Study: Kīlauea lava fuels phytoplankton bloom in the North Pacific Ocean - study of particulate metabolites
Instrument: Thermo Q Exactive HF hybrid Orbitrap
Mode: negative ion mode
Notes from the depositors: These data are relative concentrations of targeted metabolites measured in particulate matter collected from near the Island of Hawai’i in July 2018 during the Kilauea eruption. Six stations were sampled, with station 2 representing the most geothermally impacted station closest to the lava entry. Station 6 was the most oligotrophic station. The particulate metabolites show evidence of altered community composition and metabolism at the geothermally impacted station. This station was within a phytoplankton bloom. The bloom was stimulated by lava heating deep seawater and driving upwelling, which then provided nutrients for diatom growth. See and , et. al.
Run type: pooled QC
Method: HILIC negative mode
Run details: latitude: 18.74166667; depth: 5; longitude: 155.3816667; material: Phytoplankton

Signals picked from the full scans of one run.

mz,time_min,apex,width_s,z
97.2005,14.64,4.3e5,11,-
414.8285,14.64,3.7e5,10,-
96.9228,14.64,3.7e5,18,-
318.8574,14.66,9.9e5,19,-
434.8010,14.66,4.4e5,32,-
97.0089,14.67,4.7e5,23,-
96.7183,14.67,4.0e5,13,-
97.2050,14.69,1.9e6,14,-
96.7137,14.69,1.8e6,14,-
96.8889,14.69,5.9e5,19,-
60.8694,14.69,4.9e5,14,-
254.8944,14.69,4.8e5,30,-
96.9767,14.71,1.9e6,23,-
61.1147,14.71,5.2e5,16,-
95.9510,14.72,5.9e5,20,-
106.0397,14.74,1.0e6,8,-
534.7661,14.74,7.1e5,21,-
227.7316,14.74,3.9e5,6,-
80.9640,14.80,6.4e5,17,-
97.0470,14.81,5.1e5,23,-
137.9399,14.83,9.2e5,32,-
236.8836,14.83,7.7e5,32,-
232.8743,14.86,1.5e6,32,-
262.9026,14.86,4.9e5,32,-
61.9952,14.88,6.0e6,638,-
60.0079,14.88,1.6e6,134,-
216.8966,14.89,6.2e6,32,1
214.0706,14.91,2.7e6,638,-
60.9830,14.92,7.0e5,21,-
138.9368,14.94,8.5e5,33,-
226.0542,14.94,4.9e5,54,-
152.9167,14.97,1.7e6,41,-
118.9409,15.00,5.3e5,40,-
164.9343,15.01,6.0e5,31,-
212.0748,15.03,5.8e7,639,1
136.9391,15.03,6.6e6,41,-
61.0006,15.04,7.9e5,23,-
106.0399,15.07,7.8e5,6,-
107.0351,15.07,4.7e5,8,-
83.0239,15.07,4.3e5,4,-
61.1147,15.14,4.7e5,29,-
103.9978,15.14,4.1e5,26,-
60.9830,15.15,6.7e5,11,-
62.9961,15.17,4.3e6,103,-
346.8722,15.18,4.0e5,48,-
337.9065,15.20,1.3e6,235,-
123.9010,15.21,7.5e5,57,-
138.9370,15.21,4.5e5,19,-
252.9149,15.28,3.9e5,9,-
61.0007,15.31,6.3e5,37,-
106.0399,15.45,6.7e5,7,-
194.9270,15.54,6.5e6,5,-
94.9795,15.56,2.3e6,185,-
106.0400,15.57,1.2e6,5,-
107.0352,15.57,4.7e5,7,-
61.1146,15.57,4.0e5,8,-
83.0239,15.57,4.0e5,6,-
123.9010,15.63,6.2e5,43,-
116.9274,15.68,1.1e6,7,-
106.0399,15.70,1.0e6,5,-
60.9831,15.70,5.5e5,8,-
136.9391,15.73,1.2e6,22,-
61.1146,15.73,4.1e5,12,-
60.9830,15.77,5.7e5,6,-
240.8708,15.85,5.1e5,27,-
60.9830,15.90,6.8e5,8,-
61.0018,15.90,3.8e5,6,-
61.1145,15.90,3.7e5,8,-
61.9871,15.92,2.1e6,38,-
238.8700,15.93,4.0e5,28,-
234.8721,15.95,3.8e5,18,-
60.9827,15.99,4.4e5,4,-
194.9054,16.01,1.1e6,67,-
132.9834,16.01,9.0e5,53,-
60.9829,16.09,6.8e5,18,-
249.9768,16.18,4.1e5,230,-
132.9833,16.21,9.5e5,15,-
106.0399,16.21,5.4e5,4,-
114.9352,16.27,3.8e5,87,-
60.9831,16.37,6.4e5,12,-
61.1146,16.40,4.0e5,25,-
60.8694,16.40,3.6e5,11,-
109.0396,16.40,3.6e5,9,-
107.0352,16.48,3.9e5,11,-
132.9833,16.49,1.0e6,14,-
117.9276,16.51,5.6e5,65,1
60.9830,16.55,5.9e5,6,-
106.0400,16.57,6.9e5,6,-
61.1145,16.63,4.0e5,6,-
60.8695,16.63,3.9e5,17,-
99.9246,16.63,3.6e5,68,-
116.9275,16.69,4.7e6,66,-
60.9831,16.71,5.8e5,7,-
75.9934,16.76,7.1e5,135,-
60.9830,16.77,6.5e5,7,-
61.1146,16.79,3.9e5,11,-
106.0400,16.80,7.4e5,9,-
132.9834,16.94,1.1e6,16,-
61.1146,16.94,4.5e5,7,-
60.9830,16.96,5.9e5,7,-
137.9396,17.04,3.8e5,63,-
133.9842,17.04,3.7e5,127,-
106.0400,17.10,7.7e5,6,-
61.1146,17.14,4.1e5,13,-
114.9352,17.21,4.2e5,127,-
76.9902,17.22,8.3e5,368,-
132.9834,17.30,1.1e6,33,-
117.9276,17.30,8.6e5,14,1
116.9275,17.31,7.7e6,15,-
194.9055,17.31,1.3e6,16,-
99.9247,17.31,4.4e5,17,-
106.0400,17.33,1.3e6,6,-
107.0352,17.33,4.9e5,5,-
83.0239,17.33,4.8e5,5,-
60.9830,17.35,5.9e5,11,-
114.9330,17.35,3.6e5,17,-
61.1147,17.38,4.4e5,12,-
60.8695,17.38,3.9e5,26,-
60.9831,17.53,6.4e5,23,-
106.0400,17.55,8.4e5,4,-
106.0400,17.70,2.8e6,4,-
107.0352,17.70,1.0e6,4,-
109.0396,17.70,7.5e5,4,-
83.0239,17.70,7.4e5,4,-
91.0290,17.70,5.0e5,5,-
132.0557,17.70,4.2e5,5,-
145.0511,17.70,4.0e5,7,-
106.0400,17.81,1.0e6,5,-
107.0352,17.81,5.2e5,6,-
61.1147,17.83,3.7e5,16,-
173.1038,17.95,4.0e5,20,-
132.9834,17.97,1.0e6,9,-
60.8695,18.01,4.0e5,11,-
61.1146,18.01,3.8e5,6,-
106.0400,18.14,1.4e6,4,-
109.0397,18.14,4.2e5,5,-
107.0352,18.14,3.7e5,9,-
132.9833,18.15,1.0e6,5,-
75.9934,18.24,7.6e5,256,-
134.9809,18.26,3.6e5,184,-
61.1146,18.27,3.7e5,14,-
106.0400,18.29,8.9e5,7,-
107.0352,18.29,3.9e5,6,-
132.9834,18.32,1.1e6,30,-
60.9831,18.37,6.4e5,10,-
61.1146,18.43,4.6e5,12,-
60.8694,18.43,4.5e5,8,-
102.9876,18.45,5.7e5,216,-
106.0400,18.46,1.2e6,7,-
96.9590,18.55,1.4e6,54,-
60.9830,18.55,6.5e5,11,-
190.9744,18.66,4.5e5,327,-
106.0400,18.69,1.2e6,4,-
83.0239,18.69,4.2e5,7,-
109.0397,18.69,3.6e5,7,-
132.9833,18.73,1.1e6,8,-
156.0117,18.76,5.1e6,642,1
116.9275,18.80,9.0e5,47,-
61.1146,18.82,4.3e5,12,-
94.9795,18.83,1.7e6,84,-
132.9833,18.83,1.2e6,15,-
238.8917,18.90,9.8e5,11,-
106.0399,18.97,1.3e6,4,-
107.0352,18.97,5.9e5,4,-
109.0397,18.97,4.8e5,4,-
61.1147,18.99,4.1e5,6,-
60.9827,19.08,5.6e5,11,-
132.9833,19.10,1.1e6,7,-
61.1146,19.10,4.3e5,16,-
106.0400,19.11,2.0e6,6,-
107.0352,19.11,7.1e5,6,-
109.0397,19.11,7.0e5,6,-
83.0239,19.11,6.2e5,7,-
60.8698,19.11,3.8e5,4,-
132.9833,19.21,1.1e6,4,-
60.9831,19.21,6.1e5,8,-
62.9961,19.24,4.3e6,199,-
106.0400,19.25,1.6e6,3,-
107.0352,19.25,8.0e5,6,-
109.0396,19.25,6.3e5,3,-
83.0239,19.25,5.3e5,4,-
132.9833,19.27,1.1e6,7,-
60.9831,19.41,6.9e5,20,-
106.0400,19.42,1.1e6,11,-
109.0397,19.42,3.6e5,8,-
74.9926,19.48,5.1e6,390,-
60.8694,19.52,3.8e5,7,-
61.0006,19.58,6.8e5,86,-
106.0400,19.64,1.6e6,6,-
91.0290,19.64,3.7e5,5,-
107.0352,19.65,7.7e5,6,-
109.0397,19.65,5.2e5,6,-
60.8696,19.65,3.8e5,15,-
61.1146,19.67,4.0e5,14,-
83.0239,19.73,5.3e5,9,-
206.9522,19.79,3.9e5,304,-
114.9351,19.79,3.9e5,6,-
114.9351,19.86,3.7e5,7,-
132.9834,19.89,1.0e6,33,-
94.9795,19.92,1.5e6,12,-
116.9275,19.98,9.9e5,40,-
60.9832,20.03,6.5e5,16,-
106.0400,20.06,1.7e6,4,-
132.9833,20.06,1.1e6,4,-
83.0239,20.06,6.6e5,4,-
107.0352,20.06,6.1e5,5,-
109.0397,20.06,6.0e5,4,-
91.0290,20.06,3.9e5,5,-
133.9842,20.07,3.6e5,130,-
132.9834,20.12,1.1e6,7,-
62.9961,20.15,4.3e6,33,-
61.1146,20.15,3.8e5,10,-
94.9795,20.17,1.5e6,94,-
60.8694,20.18,3.9e5,7,-
148.9610,20.23,7.1e5,342,-
106.0400,20.26,1.3e6,8,-
132.9834,20.26,1.1e6,19,-
114.9352,20.29,3.8e5,13,-
107.0352,20.31,5.9e5,8,-
60.9830,20.32,6.7e5,20,-
61.1146,20.32,4.3e5,9,-
61.0015,20.34,3.9e5,4,-
106.0400,20.45,1.2e6,4,-
107.0352,20.45,4.2e5,4,-
109.0397,20.45,4.2e5,4,-
61.1144,20.48,4.2e5,9,-
83.0239,20.54,5.0e5,11,-
102.9876,20.55,6.4e5,115,-
60.9831,20.57,7.2e5,23,-
61.1145,20.60,5.0e5,7,-
60.9815,20.62,4.8e5,5,-
114.9352,20.62,3.9e5,4,-
107.0352,20.63,6.4e5,4,-
123.9011,20.68,6.7e5,250,-
60.8694,20.69,4.9e5,4,-
80.9640,20.74,3.7e5,70,-
106.0400,20.82,1.4e6,8,-
107.0352,20.82,7.2e5,9,-
83.0239,20.82,6.6e5,7,-
109.0396,20.82,6.2e5,4,-
65.0132,20.82,3.8e5,8,-
114.9352,20.82,3.7e5,7,-
132.9834,20.83,1.2e6,27,-
107.0352,20.89,5.9e5,4,-
61.1145,20.89,4.3e5,8,-
60.9830,20.91,6.4e5,4,-
61.0007,21.03,6.5e5,50,-
106.0400,21.05,1.8e6,5,-
83.0239,21.05,6.3e5,4,-
107.0352,21.05,5.5e5,5,-
109.0397,21.05,5.4e5,5,-
61.1145,21.13,4.7e5,5,-
60.8700,21.15,4.1e5,11,-
106.0400,21.22,1.5e6,8,-
60.9828,21.22,5.8e5,7,-
107.0352,21.24,6.5e5,8,-
109.0397,21.24,6.2e5,7,-
83.0239,21.24,5.9e5,9,-
145.0511,21.24,4.0e5,5,-
114.9352,21.30,3.9e5,13,-
60.8694,21.32,4.1e5,8,-
61.9960,21.36,7.1e5,635,-
61.1146,21.40,4.2e5,17,-
90.9702,21.41,3.6e6,387,-
114.9351,21.41,3.9e5,5,-
132.9834,21.44,1.1e6,22,-
62.9961,21.46,4.3e6,64,-
102.9876,21.46,7.6e5,58,1
60.9830,21.47,6.0e5,12,-
135.9442,21.50,1.4e6,43,-
137.9396,21.50,5.0e5,27,-
83.0239,21.54,1.6e7,3,-
106.0400,21.54,1.5e7,4,1
109.0397,21.54,7.5e6,3,-
107.0352,21.54,7.4e6,4,-
92.0243,21.54,4.4e6,3,-
91.0290,21.54,4.4e6,3,-
134.0351,21.54,3.4e6,3,-
136.0507,21.54,2.7e6,3,-
148.0509,21.54,2.7e6,3,-
145.0512,21.54,2.3e6,5,-
124.0506,21.54,2.1e6,3,-
131.0354,21.54,2.0e6,5,-
110.0349,21.54,2.0e6,3,-
121.0397,21.54,1.8e6,3,-
81.0446,21.54,1.8e6,3,-
163.0619,21.54,1.6e6,5,-
105.0447,21.54,1.6e6,6,-
82.0399,21.54,1.6e6,3,-
132.0558,21.54,1.5e6,5,-
121.0510,21.54,1.4e6,6,-
118.0400,21.54,1.4e6,5,-
150.0665,21.54,1.3e6,5,-
120.0557,21.54,1.3e6,5,-
149.0461,21.54,1.2e6,3,-
133.0510,21.54,1.1e6,6,-
123.0554,21.54,1.1e6,5,-
146.0352,21.54,1.0e6,3,-
130.0401,21.54,1.0e6,5,-
175.0620,21.54,9.7e5,5,-
133.0398,21.54,9.7e5,3,-
166.0616,21.54,8.6e5,3,-
160.0510,21.54,7.7e5,3,-
157.0512,21.54,7.2e5,6,-
162.0666,21.54,7.0e5,5,-
177.0777,21.54,6.6e5,6,-
189.0778,21.54,6.5e5,3,-
173.0464,21.54,6.5e5,3,-
187.0620,21.54,6.3e5,6,-
159.0669,21.54,5.9e5,6,-
147.0669,21.54,5.9e5,6,-
202.0733,21.54,5.0e5,6,-
171.0670,21.54,4.4e5,5,-
144.0559,21.54,3.7e5,3,-
